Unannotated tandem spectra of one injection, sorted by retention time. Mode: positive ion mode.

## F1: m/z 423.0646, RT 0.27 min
Peak m/z | relative abundance
185.0415 | 13
203.0533 | 33
365.1053 | 100
366.1089 | 13

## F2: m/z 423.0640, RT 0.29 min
Peak m/z | relative abundance
185.0431 | 9
203.0522 | 29
365.1046 | 100
366.1093 | 11
367.1087 | 3

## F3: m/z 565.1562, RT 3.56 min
Peak m/z | relative abundance
295.0594 | 25
325.0700 | 42
337.0694 | 37
349.0716 | 36
379.0820 | 86
391.0832 | 91
409.0918 | 100
410.0948 | 25
427.1042 | 80
428.1063 | 21
433.0909 | 32
475.1024 | 19
481.1119 | 31
493.1100 | 25
499.1221 | 25
511.1216 | 64
512.1299 | 23
529.1306 | 29

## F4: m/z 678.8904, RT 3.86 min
Peak m/z | relative abundance
198.1254 | 9
226.0823 | 8
226.1187 | 28
239.1499 | 7
243.1098 | 17
256.1788 | 7
271.0599 | 6
323.1345 | 14
339.2027 | 8
340.1618 | 100
341.1638 | 19
355.2457 | 6
388.7418 | 7
467.2639 | 8
523.3721 | 17
524.3750 | 6
551.3683 | 41
552.3688 | 12

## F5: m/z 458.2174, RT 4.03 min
Peak m/z | relative abundance
120.0840 | 3
129.1018 | 3
130.0657 | 4
137.0578 | 4
255.0667 | 5
277.0843 | 7
290.0960 | 5
309.1125 | 8
349.1049 | 3
366.1105 | 8
369.1335 | 27
370.1367 | 5
381.1339 | 100
382.1376 | 23
383.1415 | 4
399.1449 | 35
400.1489 | 12
458.2173 | 5

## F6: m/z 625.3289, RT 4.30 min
Peak m/z | relative abundance
477.9900 | 5
540.0056 | 11
558.0147 | 5
622.0284 | 100
623.0314 | 25

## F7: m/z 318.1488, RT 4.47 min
Peak m/z | relative abundance
87.0453 | 6
232.1125 | 100
233.1141 | 13
318.1489 | 27

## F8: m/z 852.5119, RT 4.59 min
Peak m/z | relative abundance
850.4981 | 2
852.5117 | 100

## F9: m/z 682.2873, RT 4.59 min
Peak m/z | relative abundance
147.0444 | 9
177.0556 | 3
179.0707 | 13
207.0654 | 31
208.0690 | 3
221.0814 | 100
222.0844 | 13
403.1407 | 5
623.2130 | 18
624.2170 | 6
682.2860 | 20

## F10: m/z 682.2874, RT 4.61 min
Peak m/z | relative abundance
147.0445 | 9
177.0551 | 3
179.0709 | 12
207.0656 | 27
208.0693 | 3
221.0814 | 100
222.0842 | 13
403.1385 | 4
623.2134 | 11
624.2142 | 4
682.2873 | 13

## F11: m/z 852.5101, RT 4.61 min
Peak m/z | relative abundance
226.1231 | 1
852.5126 | 100

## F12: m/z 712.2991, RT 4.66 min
Peak m/z | relative abundance
147.0434 | 6
179.0695 | 5
207.0663 | 17
251.0922 | 100
252.0953 | 14
653.2203 | 4
712.2982 | 11

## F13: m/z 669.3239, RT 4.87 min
Peak m/z | relative abundance
109.0274 | 9
127.0400 | 7
141.0166 | 6
169.0464 | 4
187.0602 | 7
255.0643 | 21
271.0614 | 17
345.0300 | 10
363.0376 | 19
401.0589 | 7
419.0575 | 8
439.3535 | 6
457.3791 | 6
579.0552 | 8
597.0757 | 5
621.9460 | 6
622.0295 | 100
623.0264 | 12

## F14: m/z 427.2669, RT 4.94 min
Peak m/z | relative abundance
425.2503 | 17
427.2678 | 100

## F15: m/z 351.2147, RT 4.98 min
Peak m/z | relative abundance
105.0699 | 6
147.1184 | 12
149.1310 | 5
259.2088 | 8
277.2138 | 7
335.2703 | 13
349.1928 | 6
351.2172 | 100

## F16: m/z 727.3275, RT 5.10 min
Peak m/z | relative abundance
109.0286 | 100
127.0386 | 36
139.0389 | 13
141.0182 | 13
145.0500 | 12
163.0600 | 13
169.0502 | 88
211.0613 | 8
331.1026 | 11
397.3114 | 9
419.3315 | 8
425.3442 | 15
437.3425 | 35
438.3452 | 18
455.3521 | 32
456.3579 | 9
473.3628 | 29
474.3704 | 8

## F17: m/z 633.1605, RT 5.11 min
Peak m/z | relative abundance
115.0549 | 15
133.0639 | 3
155.0517 | 3
183.0450 | 7
201.0553 | 35
202.0583 | 5
271.0609 | 100
272.0647 | 24
453.0948 | 4

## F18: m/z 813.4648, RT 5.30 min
Peak m/z | relative abundance
120.0795 | 17
141.0185 | 62
159.0283 | 21
163.0616 | 34
175.1494 | 15
203.1794 | 16
213.1604 | 18
219.1757 | 18
229.1182 | 14
381.3133 | 16
421.3468 | 68
422.3510 | 22
437.3399 | 22
439.3591 | 100
440.3627 | 41
455.3559 | 15
457.3693 | 91
458.3707 | 32

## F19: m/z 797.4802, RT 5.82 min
Peak m/z | relative abundance
155.0721 | 10
155.1075 | 12
229.1437 | 15
259.2091 | 10
277.2154 | 32
351.2548 | 20
383.2433 | 100
384.2473 | 26
423.2766 | 52
424.2803 | 11
505.3515 | 100
506.3568 | 31
523.3627 | 41
524.3651 | 10
545.3842 | 28
627.4618 | 20
628.4662 | 14
645.4764 | 22

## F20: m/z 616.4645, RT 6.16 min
Peak m/z | relative abundance
117.0893 | 24
125.9923 | 10
155.0731 | 9
175.1319 | 28
331.9521 | 13
333.2052 | 10
373.9661 | 12
393.9745 | 22
413.9770 | 21
455.9879 | 14
475.9940 | 20
477.9899 | 49
540.0069 | 100
558.0136 | 21

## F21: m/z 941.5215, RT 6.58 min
Peak m/z | relative abundance
99.0450 | 7
111.0445 | 7
125.0591 | 5
129.0553 | 4
141.0560 | 23
147.0664 | 4
155.0717 | 100
156.0758 | 10
159.0299 | 8
159.0651 | 7
173.0818 | 17
177.1645 | 4
191.0914 | 12
205.1093 | 10
405.3507 | 7
423.3639 | 39
424.3660 | 11
469.3716 | 15

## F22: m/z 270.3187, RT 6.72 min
Peak m/z | relative abundance
156.1743 | 4
158.1920 | 22
159.1961 | 4
270.3189 | 100

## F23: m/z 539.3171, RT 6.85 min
Peak m/z | relative abundance
104.1086 | 36
123.0556 | 5
133.0672 | 7
146.9823 | 17
157.1225 | 11
184.0704 | 8
337.2109 | 8
337.2747 | 14
473.2063 | 4
483.2511 | 100
484.2554 | 22
502.3306 | 5
537.3135 | 19
539.3117 | 5

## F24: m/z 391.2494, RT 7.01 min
Peak m/z | relative abundance
155.0704 | 5
287.1192 | 6
333.1768 | 6
351.1835 | 15
369.1990 | 17
387.2142 | 6
391.2484 | 100

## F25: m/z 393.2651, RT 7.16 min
Peak m/z | relative abundance
155.0727 | 11
184.0747 | 5
335.1901 | 4
393.2650 | 100

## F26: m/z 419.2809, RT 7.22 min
Peak m/z | relative abundance
123.0556 | 29
155.0094 | 5
184.0725 | 10
317.2503 | 9
351.1865 | 10
369.1995 | 5
419.2813 | 100

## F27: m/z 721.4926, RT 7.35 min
Peak m/z | relative abundance
184.0755 | 4
335.2245 | 4
351.2488 | 1
353.2310 | 3
391.2474 | 4
392.2585 | 1
409.2607 | 4
621.4045 | 1
718.4637 | 4
719.4756 | 39
721.4919 | 100

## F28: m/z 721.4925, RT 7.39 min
Peak m/z | relative abundance
184.0768 | 9
333.2011 | 2
335.2239 | 5
353.2322 | 5
391.2468 | 3
409.2602 | 4
718.4626 | 6
719.4766 | 49
721.4924 | 100

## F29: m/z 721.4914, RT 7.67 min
Peak m/z | relative abundance
107.0508 | 3
184.0743 | 31
335.2245 | 4
353.2368 | 4
391.2516 | 4
409.2590 | 5
609.4561 | 3
625.4549 | 4
627.4686 | 3
718.4647 | 16
719.4756 | 90
721.4924 | 100

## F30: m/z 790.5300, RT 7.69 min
Peak m/z | relative abundance
184.0756 | 100
185.0790 | 9
198.1511 | 21
238.1819 | 28
277.2186 | 14
306.2858 | 6
320.2622 | 29
337.2760 | 10
338.2733 | 29
491.3790 | 28
492.3828 | 13
531.4108 | 36
532.4128 | 19
613.4870 | 33
614.4937 | 15
631.4988 | 26
632.5052 | 11
788.6223 | 10

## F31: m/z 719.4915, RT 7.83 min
Peak m/z | relative abundance
184.0750 | 6
306.2834 | 2
353.2322 | 3
387.2187 | 2
409.2631 | 2
577.5142 | 2
625.4652 | 2
716.4604 | 3
717.4611 | 36
719.4908 | 100

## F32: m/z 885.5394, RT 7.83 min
Peak m/z | relative abundance
155.1096 | 4
184.0756 | 7
239.2410 | 4
277.2191 | 12
313.2768 | 14
351.2573 | 5
467.3773 | 100
468.3807 | 29
469.3842 | 5
507.4115 | 34
508.4145 | 12
571.4803 | 3
589.4880 | 47
590.4935 | 18
607.4991 | 36
608.5046 | 13

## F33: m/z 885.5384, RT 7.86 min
Peak m/z | relative abundance
184.0752 | 5
239.2374 | 5
277.2193 | 7
313.2761 | 8
351.2550 | 4
467.3777 | 100
468.3823 | 31
469.3839 | 4
507.4083 | 6
589.4887 | 30
590.4904 | 14
607.4985 | 23
608.5005 | 10
709.4003 | 3

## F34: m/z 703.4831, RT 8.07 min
Peak m/z | relative abundance
89.0621 | 2
133.0881 | 7
177.1146 | 2
184.0764 | 3
221.1403 | 1
317.2134 | 4
318.2219 | 1
335.2216 | 2
353.2358 | 3
361.2761 | 3
362.2784 | 3
373.2424 | 2
409.2598 | 3
503.3156 | 3
504.3168 | 1
700.4581 | 3
701.4688 | 25
703.4838 | 100

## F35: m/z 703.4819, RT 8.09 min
Peak m/z | relative abundance
133.0878 | 1
177.1138 | 1
184.0744 | 3
309.2842 | 1
317.2121 | 2
335.2245 | 1
351.2213 | 1
353.2392 | 3
373.2430 | 2
389.2297 | 1
391.2512 | 1
409.2586 | 3
503.3174 | 1
700.4586 | 2
701.3764 | 1
701.4683 | 29
703.4844 | 100

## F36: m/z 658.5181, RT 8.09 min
Peak m/z | relative abundance
89.0610 | 46
131.0689 | 12
133.0876 | 100
151.1080 | 10
177.1158 | 48
221.1411 | 20
309.2779 | 25
459.2856 | 71
460.2813 | 21
655.4365 | 10
658.5181 | 18

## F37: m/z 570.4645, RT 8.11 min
Peak m/z | relative abundance
89.0611 | 38
109.1048 | 3
133.0876 | 100
134.0840 | 7
177.1139 | 40
184.0754 | 5
195.1241 | 3
221.1407 | 7
227.2001 | 3
283.1754 | 6
327.2075 | 5
371.2318 | 56
372.2300 | 8
455.3749 | 9
477.3563 | 5
568.3629 | 4
570.4650 | 5

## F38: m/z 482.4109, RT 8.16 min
Peak m/z | relative abundance
89.0616 | 59
133.0872 | 100
177.1115 | 40
195.1267 | 12
239.1516 | 19
283.1792 | 68
284.1817 | 14
337.2061 | 22
479.3175 | 24
480.3219 | 19

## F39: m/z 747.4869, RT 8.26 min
Peak m/z | relative abundance
109.1038 | 12
147.1191 | 9
263.2405 | 12
269.1783 | 13
277.2201 | 37
278.2198 | 12
351.2572 | 14
491.3777 | 100
492.3818 | 38
493.3845 | 10
531.4100 | 73
532.4142 | 34
613.4899 | 66
614.4923 | 26
628.4744 | 9
629.4797 | 11
631.5041 | 26
632.5052 | 12

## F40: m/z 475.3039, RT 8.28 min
Peak m/z | relative abundance
147.1160 | 3
251.0502 | 100
252.0543 | 13
253.0509 | 4
307.1119 | 90
308.1180 | 17
363.1133 | 3
363.1765 | 97
364.1808 | 23
369.1992 | 3
419.2407 | 8

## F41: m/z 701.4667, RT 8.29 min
Peak m/z | relative abundance
147.1136 | 5
184.0750 | 6
229.1468 | 8
241.2159 | 5
269.1816 | 5
319.2340 | 4
335.2257 | 11
349.2011 | 5
351.2150 | 4
353.2354 | 15
353.2746 | 10
375.2559 | 5
391.2513 | 11
392.2563 | 4
409.2602 | 17
547.4065 | 5
699.4503 | 31
701.4672 | 100

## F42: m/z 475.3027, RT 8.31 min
Peak m/z | relative abundance
251.0505 | 74
252.0525 | 16
307.0436 | 4
307.1133 | 96
308.1172 | 14
363.1773 | 100
364.1801 | 25
419.2313 | 11

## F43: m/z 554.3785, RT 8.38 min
Peak m/z | relative abundance
89.0609 | 2
117.0915 | 2
157.1229 | 2
175.1343 | 3
371.2517 | 1
389.2512 | 1
551.3738 | 2
552.3689 | 2
552.6834 | 1
554.3788 | 100

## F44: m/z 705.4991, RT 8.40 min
Peak m/z | relative abundance
184.0755 | 10
277.2222 | 3
335.2216 | 8
353.2351 | 4
391.2509 | 6
609.4678 | 4
702.4700 | 12
703.4846 | 95
705.4996 | 100

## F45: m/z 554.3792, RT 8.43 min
Peak m/z | relative abundance
95.0875 | 2
117.0918 | 2
123.0797 | 1
157.1038 | 1
175.1355 | 1
313.1982 | 1
389.2540 | 2
447.2993 | 2
448.3015 | 1
453.3658 | 1
551.3719 | 2
551.8718 | 2
552.3569 | 1
552.3943 | 1
554.3792 | 100

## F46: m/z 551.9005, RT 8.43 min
Peak m/z | relative abundance
108.0876 | 38
117.0921 | 40
313.2017 | 44
389.2577 | 85
447.3008 | 57
448.3111 | 43
453.3665 | 86
505.3406 | 100
549.3745 | 82

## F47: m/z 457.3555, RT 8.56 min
Peak m/z | relative abundance
457.3548 | 100

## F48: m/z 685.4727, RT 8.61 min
Peak m/z | relative abundance
133.0877 | 1
151.1135 | 2
179.1448 | 1
184.0755 | 2
277.2192 | 3
333.2081 | 13
334.2127 | 3
335.2269 | 3
375.2513 | 2
389.2341 | 8
390.2436 | 2
391.2447 | 3
589.4891 | 10
590.4933 | 3
599.4052 | 3
682.4490 | 2
683.4611 | 15
685.4727 | 100

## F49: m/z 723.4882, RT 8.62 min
Peak m/z | relative abundance
109.1028 | 7
155.0125 | 11
229.1464 | 7
239.2402 | 10
269.1784 | 7
277.2190 | 22
313.2772 | 18
351.2541 | 10
393.2430 | 9
467.3791 | 97
468.3844 | 26
507.4114 | 100
508.4155 | 33
509.4166 | 9
589.4899 | 59
590.4951 | 27
607.5004 | 23
608.5042 | 11

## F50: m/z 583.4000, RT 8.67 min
Peak m/z | relative abundance
117.0942 | 2
175.1336 | 2
241.2202 | 1
255.1594 | 1
371.2480 | 1
387.2450 | 1
389.2581 | 4
447.2958 | 3
467.3795 | 4
489.3676 | 3
505.3401 | 2
558.0190 | 1
563.3679 | 1
580.3947 | 1
581.3832 | 2
583.3983 | 100

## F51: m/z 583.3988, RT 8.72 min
Peak m/z | relative abundance
170.1562 | 9
184.0762 | 4
389.2553 | 7
447.3073 | 3
558.0210 | 11
580.3610 | 38
580.8652 | 22
581.3584 | 12
581.3918 | 9
581.8684 | 7
583.3984 | 100

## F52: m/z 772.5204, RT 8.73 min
Peak m/z | relative abundance
184.0754 | 100
185.0790 | 6
238.1839 | 15
277.2164 | 7
306.2846 | 28
320.2604 | 9
322.2787 | 8
337.2806 | 9
338.2762 | 10
613.4882 | 23
614.4937 | 10
631.4998 | 7
655.4905 | 8
671.4969 | 6
673.5126 | 30
674.5122 | 9
753.4764 | 7
770.4981 | 6

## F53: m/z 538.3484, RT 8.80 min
Peak m/z | relative abundance
101.0609 | 8
227.2087 | 4
309.2843 | 26
310.2897 | 6
538.3470 | 100

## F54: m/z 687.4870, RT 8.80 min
Peak m/z | relative abundance
99.0834 | 2
333.2092 | 3
335.2270 | 13
336.2321 | 4
337.2264 | 3
375.2563 | 4
389.2371 | 3
390.2369 | 2
391.2518 | 9
587.4745 | 2
683.4669 | 3
684.4603 | 12
685.4721 | 68
685.9485 | 6
687.4896 | 100

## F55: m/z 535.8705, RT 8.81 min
Peak m/z | relative abundance
101.0620 | 52
177.1151 | 17
227.2068 | 43
309.2836 | 100
310.2867 | 33
393.2180 | 17

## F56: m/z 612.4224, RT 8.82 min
Peak m/z | relative abundance
117.0912 | 3
175.1371 | 3
313.2066 | 1
389.2571 | 2
429.2870 | 1
505.3396 | 1
512.4174 | 1
609.4005 | 2
610.9111 | 1
612.4213 | 100

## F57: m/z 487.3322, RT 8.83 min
Peak m/z | relative abundance
487.3303 | 100
487.8318 | 53

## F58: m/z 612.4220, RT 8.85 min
Peak m/z | relative abundance
81.0332 | 1
101.0615 | 1
117.0937 | 3
157.1061 | 1
175.1336 | 2
233.1787 | 1
313.2003 | 1
331.2141 | 1
371.2424 | 1
389.2570 | 1
429.2843 | 1
447.2962 | 2
505.3357 | 1
506.3427 | 1
609.4077 | 1
610.4031 | 1
610.8998 | 1
612.4225 | 100

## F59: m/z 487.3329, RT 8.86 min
Peak m/z | relative abundance
92.3976 | 5
466.3136 | 5
487.3306 | 100

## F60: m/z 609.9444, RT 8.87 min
Peak m/z | relative abundance
117.0930 | 100
157.1234 | 20
175.1338 | 86
189.1131 | 17
233.1766 | 55
283.2694 | 26
309.2826 | 38
313.2140 | 28
331.2132 | 37
371.2494 | 23
389.2555 | 63
447.3010 | 35
487.3269 | 25
505.3550 | 18
563.3905 | 32

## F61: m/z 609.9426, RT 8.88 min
Peak m/z | relative abundance
101.0600 | 28
115.0766 | 23
117.0926 | 94
133.0915 | 26
157.1061 | 24
175.1358 | 87
186.1304 | 41
199.1701 | 22
233.1760 | 27
283.2608 | 47
309.2832 | 44
313.2074 | 27
331.2168 | 40
389.2512 | 41
447.2998 | 100
487.3299 | 24
505.3369 | 33
563.3823 | 63

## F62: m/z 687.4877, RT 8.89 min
Peak m/z | relative abundance
117.0918 | 1
313.2855 | 1
333.2109 | 2
335.2237 | 11
336.2306 | 2
373.2410 | 1
375.2511 | 1
389.2338 | 1
391.2525 | 5
392.2569 | 1
684.4655 | 5
685.3381 | 1
685.4747 | 25
685.9702 | 4
687.4895 | 100

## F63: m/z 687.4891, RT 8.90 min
Peak m/z | relative abundance
117.0896 | 1
184.0759 | 2
319.2285 | 1
335.2243 | 12
335.2647 | 1
336.2241 | 2
375.2540 | 3
391.2517 | 8
392.2552 | 2
684.4597 | 6
685.4748 | 29
685.9688 | 6
687.4901 | 100

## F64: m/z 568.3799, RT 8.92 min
Peak m/z | relative abundance
157.1230 | 4
175.1341 | 3
255.1583 | 3
282.2805 | 7
283.2705 | 3
299.3126 | 3
309.2802 | 4
309.3322 | 3
310.2899 | 4
310.3150 | 8
313.2032 | 5
467.3839 | 4
545.3675 | 8
545.8823 | 8
566.3683 | 5
568.3762 | 100

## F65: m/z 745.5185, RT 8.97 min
Peak m/z | relative abundance
184.0758 | 17
313.2773 | 7
467.3841 | 6
507.4119 | 12
589.4946 | 11
603.5455 | 16
604.5519 | 8
605.5667 | 5
607.4995 | 7
633.4586 | 7
635.4735 | 22
649.4506 | 13
651.4705 | 6
687.4916 | 6
733.4499 | 6
743.4924 | 31
743.9964 | 27
745.5167 | 100

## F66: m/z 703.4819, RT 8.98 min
Peak m/z | relative abundance
699.9693 | 13
700.4694 | 13
700.9691 | 3
701.4901 | 100
703.4865 | 43

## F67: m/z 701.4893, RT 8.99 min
Peak m/z | relative abundance
184.0773 | 5
273.1913 | 3
585.4603 | 3
603.4567 | 2
699.4620 | 69
699.9681 | 50
701.4883 | 100

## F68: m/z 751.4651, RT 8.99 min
Peak m/z | relative abundance
277.2147 | 7
313.2795 | 9
379.2825 | 6
467.3821 | 6
507.4151 | 16
571.4847 | 7
589.4890 | 14
590.4949 | 10
617.4629 | 7
633.4668 | 8
635.4715 | 100
636.4758 | 57
637.4774 | 12
651.4698 | 10
653.4800 | 10
733.4530 | 53
734.4568 | 23
749.4248 | 6

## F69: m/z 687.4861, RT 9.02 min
Peak m/z | relative abundance
317.2131 | 3
333.2070 | 4
335.2254 | 9
391.2552 | 5
684.4626 | 4
684.9542 | 3
685.4742 | 100
687.4898 | 57

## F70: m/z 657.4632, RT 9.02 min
Peak m/z | relative abundance
115.0763 | 5
117.0943 | 23
147.1152 | 5
175.1353 | 6
186.0937 | 5
233.1796 | 5
655.4423 | 100
655.9389 | 76
657.4647 | 96

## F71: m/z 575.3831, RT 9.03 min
Peak m/z | relative abundance
101.0602 | 12
184.0770 | 7
227.2046 | 5
572.0504 | 6
573.3790 | 8
573.4277 | 8
575.3839 | 100

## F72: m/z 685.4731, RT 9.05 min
Peak m/z | relative abundance
184.0775 | 1
277.2187 | 1
317.2120 | 4
319.2269 | 1
333.2011 | 2
335.2250 | 7
336.2281 | 2
351.2586 | 1
373.2402 | 3
374.2483 | 1
375.2638 | 1
389.2335 | 2
391.2490 | 5
392.2536 | 1
589.4988 | 3
682.4360 | 1
683.4637 | 12
685.4743 | 100

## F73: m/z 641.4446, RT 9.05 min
Peak m/z | relative abundance
99.0823 | 1
117.0920 | 5
118.0977 | 1
133.0880 | 1
157.1229 | 2
175.1355 | 4
233.1813 | 2
371.2464 | 1
389.2575 | 2
429.2834 | 1
447.3003 | 1
638.4379 | 1
639.4337 | 2
639.9243 | 2
641.4428 | 100

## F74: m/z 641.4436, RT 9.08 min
Peak m/z | relative abundance
99.0815 | 1
117.0939 | 3
175.1349 | 2
186.1257 | 1
233.1782 | 1
313.2026 | 2
371.2442 | 1
389.2562 | 2
429.2897 | 1
447.3039 | 1
505.3358 | 1
563.3814 | 1
564.3914 | 1
621.4270 | 1
638.4205 | 1
639.4249 | 2
639.9313 | 1
641.4427 | 100

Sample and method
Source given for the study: food metagenome
Acquired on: maXis
This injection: extract: ethanol-water; material: food; method: C18 reverse phase, positive ESI, maXis Impact HD
Data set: GFOP - Food - Plate1-26;28
